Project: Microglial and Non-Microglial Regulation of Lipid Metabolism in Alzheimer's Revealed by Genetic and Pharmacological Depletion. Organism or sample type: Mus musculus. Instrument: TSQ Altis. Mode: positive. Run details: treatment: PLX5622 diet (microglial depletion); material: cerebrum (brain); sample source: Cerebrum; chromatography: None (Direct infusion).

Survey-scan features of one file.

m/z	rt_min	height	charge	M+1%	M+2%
909.5	6.80	6.3e4	-	-	-
626.0	6.80	4.3e4	1	59	-
975.1	6.80	4.3e4	-	-	-
920.2	6.80	4.0e4	-	-	-
979.9	6.80	2.9e4	-	-	-
708.4	6.81	2.0e5	-	-	-
758.2	6.81	1.5e5	-	-	-
712.1	6.81	1.1e5	1	54	-
938.2	6.81	6.8e4	-	-	-
634.4	6.81	6.1e4	-	-	-
627.8	6.81	5.3e4	-	-	-
940.6	6.81	5.0e4	-	-	-
923.0	6.81	4.1e4	-	-	-
987.0	6.81	3.4e4	-	-	-
969.1	6.81	3.2e4	-	-	-
648.3	6.83	1.9e5	-	-	-
647.5	6.83	1.9e5	-	-	-
718.4	6.83	1.6e5	-	-	-
719.4	6.83	1.3e5	-	-	-
720.2	6.83	1.1e5	-	-	-
966.5	6.83	4.7e4	-	-	-
925.4	6.83	2.9e4	-	-	-
720.5	6.84	1.8e5	-	-	-
721.3	6.84	1.6e5	-	-	-
604.4	6.84	1.2e5	-	-	-
659.4	6.84	1.2e5	-	-	-
607.3	6.84	1.1e5	-	-	-
959.7	6.84	8.9e4	-	-	-
662.4	6.84	8.7e4	-	-	-
678.9	6.84	7.4e4	-	-	-
658.8	6.84	6.5e4	-	-	-
671.8	6.84	4.1e4	-	-	-
958.1	6.84	3.0e4	-	-	-
631.4	6.85	2.2e5	-	-	-
904.6	6.85	2.0e5	1	38	-
642.3	6.85	7.9e4	-	-	-
986.6	6.85	7.5e4	1	85	-
986.0	6.85	7.0e4	-	-	-
635.0	6.85	5.9e4	-	-	-
650.7	6.85	5.1e4	-	-	-
996.9	6.85	3.8e4	1	74	-
703.4	6.87	1.0e5	-	-	-
663.7	6.87	7.5e4	-	-	-
603.9	6.87	6.1e4	-	-	-
661.1	6.87	4.7e4	-	-	-
931.3	6.87	4.1e4	-	-	-
649.4	6.88	1.5e5	-	-	-
929.5	6.88	1.3e5	-	-	-
650.3	6.88	1.2e5	-	-	-
931.6	6.88	9.4e4	-	-	-
999.4	6.88	6.3e4	-	-	-
609.7	6.88	4.9e4	-	-	-
957.4	6.88	4.9e4	-	-	-
648.9	6.88	4.6e4	-	-	-
870.1	6.88	4.0e4	-	-	-
915.5	6.89	1.3e5	1	56	-
668.7	6.89	7.6e4	-	-	-
666.0	6.89	6.4e4	-	-	-
918.7	6.89	6.0e4	-	-	-
714.2	6.89	5.5e4	-	-	-
976.4	6.89	5.2e4	-	-	-
639.9	6.89	4.0e4	-	-	-
898.1	6.89	3.9e4	-	-	-
982.0	6.89	1.8e4	-	-	-
890.1	6.91	1.5e5	1	47	-
620.3	6.91	1.5e5	-	-	-
971.4	6.91	6.7e4	-	-	-
974.5	6.91	6.1e4	1	76	-
641.6	6.91	5.7e4	-	-	-
948.1	6.91	3.7e4	-	-	-
933.2	6.91	3.6e4	-	-	-
941.3	6.91	2.9e4	-	-	-
954.0	6.91	2.5e4	-	-	-
906.8	6.92	1.5e5	-	-	-
629.6	6.92	1.4e5	-	-	-
671.3	6.92	6.7e4	-	-	-
949.8	6.92	3.1e4	-	-	-
909.2	6.92	3.0e4	-	-	-
614.3	6.93	1.9e5	-	-	-
616.2	6.93	1.6e5	1	55	-
615.4	6.93	1.4e5	-	-	-
899.1	6.93	5.5e4	1	86	-
949.2	6.93	3.9e4	-	-	-
984.1	6.93	2.8e4	-	-	-
748.0	6.95	1.5e5	-	-	-
883.4	6.95	1.4e5	-	-	-
645.8	6.95	8.9e4	-	-	-
613.8	6.95	8.6e4	-	-	-
989.5	6.95	7.8e4	-	-	-
618.2	6.95	7.3e4	-	-	-
902.8	6.95	5.4e4	-	-	-
611.9	6.95	4.8e4	-	-	-
952.5	6.96	5.3e4	-	-	-
905.3	6.96	4.3e4	-	-	-
981.1	6.96	2.5e4	-	-	-
921.2	6.97	6.9e4	-	-	-
913.1	6.99	6.1e4	-	-	-
948.6	12.06	2.4e5	-	-	-
917.7	12.08	2.3e5	-	-	-
977.0	12.08	2.2e5	-	-	-
625.9	12.08	1.7e5	-	-	-
715.0	12.11	2.4e5	-	-	-
634.8	12.13	2.2e5	-	-	-
559.2	12.13	2.1e5	-	-	-
983.0	12.14	2.2e5	-	-	-
618.8	12.14	2.1e5	-	-	-
642.1	12.14	1.5e5	-	-	-
583.8	12.14	1.3e5	-	-	-
639.1	12.16	2.3e5	-	-	-
953.2	12.16	2.2e5	-	-	-
916.2	12.16	2.2e5	-	-	-
588.7	12.16	2.1e5	-	-	-
552.5	12.16	2.0e5	-	-	-
659.8	12.16	1.7e5	-	-	-
657.9	12.16	1.7e5	-	-	-
956.1	12.19	1.9e5	-	-	-
960.0	12.19	1.5e5	-	-	-
635.7	12.21	2.2e5	-	-	-
974.0	12.21	2.2e5	-	-	-
996.3	12.23	2.2e5	-	-	-
974.8	12.24	2.3e5	-	-	-
958.3	12.24	2.3e5	-	-	-
706.0	12.24	1.6e5	-	-	-
988.3	12.26	2.1e5	-	-	-
993.4	12.26	2.0e5	-	-	-
562.1	12.26	1.9e5	-	-	-
609.0	12.29	2.0e5	-	-	-
955.4	12.31	2.4e5	-	-	-
967.3	12.31	2.1e5	-	-	-
685.0	12.31	1.8e5	-	-	-
951.1	12.31	1.5e5	-	-	-
522.5	12.33	2.2e5	-	-	-
656.8	12.33	2.2e5	-	-	-
577.7	12.33	1.9e5	-	-	-
659.0	12.33	1.8e5	-	-	-
562.5	12.33	1.6e5	-	-	-
644.3	12.34	2.2e5	-	-	-
982.1	12.34	2.1e5	-	-	-
584.7	12.34	1.7e5	-	-	-
975.8	12.36	2.3e5	-	-	-
542.7	12.36	1.7e5	-	-	-
513.9	12.36	1.5e5	-	-	-
576.9	12.38	2.3e5	-	-	-
570.7	12.38	2.0e5	-	-	-
575.9	12.38	1.9e5	-	-	-
616.7	12.38	1.9e5	-	-	-
917.2	12.39	2.3e5	-	-	-
933.9	12.39	2.1e5	-	-	-
658.7	12.39	2.1e5	-	-	-
713.9	12.41	2.1e5	-	-	-
678.3	12.43	2.1e5	-	-	-
582.7	12.43	1.6e5	-	-	-
981.1	12.44	2.3e5	-	-	-
612.0	12.46	1.7e5	-	-	-
993.9	12.48	2.1e5	-	-	-
657.9	12.48	2.1e5	-	-	-
591.0	12.48	2.1e5	-	-	-
951.2	12.48	1.8e5	1	83	-
586.0	12.48	1.2e5	-	-	-
664.9	12.49	2.2e5	-	-	-
592.0	12.49	2.0e5	-	-	-
557.0	12.49	1.9e5	-	-	-
910.9	12.51	2.3e5	-	-	-
558.1	12.51	2.3e5	-	-	-
909.0	12.51	1.9e5	-	-	-
643.0	12.51	1.9e5	-	-	-
665.7	12.51	1.7e5	-	-	-
569.7	12.56	1.6e5	-	-	-
554.8	12.58	2.2e5	-	-	-
534.7	12.58	1.7e5	-	-	-
512.9	12.59	1.9e5	-	-	-
576.0	12.61	2.1e5	-	-	-
586.9	12.61	2.1e5	-	-	-
588.1	12.61	2.0e5	-	-	-
991.2	12.61	2.0e5	-	-	-
626.8	12.61	1.7e5	-	-	-
938.2	12.61	1.4e5	-	-	-
994.0	12.66	2.4e5	-	-	-
592.0	12.66	2.1e5	-	-	-
511.9	12.66	1.6e5	-	-	-
941.1	12.68	2.2e5	-	-	-
918.8	12.68	1.8e5	-	-	-
888.1	12.71	2.0e5	-	-	-
663.1	12.73	2.1e5	-	-	-
609.9	12.74	1.9e5	-	-	-
590.6	12.74	1.6e5	-	-	-
664.5	12.76	2.1e5	-	-	-
585.4	12.76	1.9e5	-	-	-
592.5	12.78	2.0e5	-	-	-
641.9	12.78	1.8e5	-	-	-
576.6	12.78	1.6e5	-	-	-
715.9	12.79	2.3e5	-	-	-
996.9	12.79	2.3e5	-	-	-
619.7	12.81	2.4e5	-	-	-
643.4	12.81	2.3e5	-	-	-
636.2	12.81	2.0e5	-	-	-
557.6	12.84	1.1e5	-	-	-
992.9	12.88	2.3e5	-	-	-
544.5	12.88	2.2e5	-	-	-
577.0	12.88	2.1e5	-	-	-
578.7	12.89	1.1e5	-	-	-
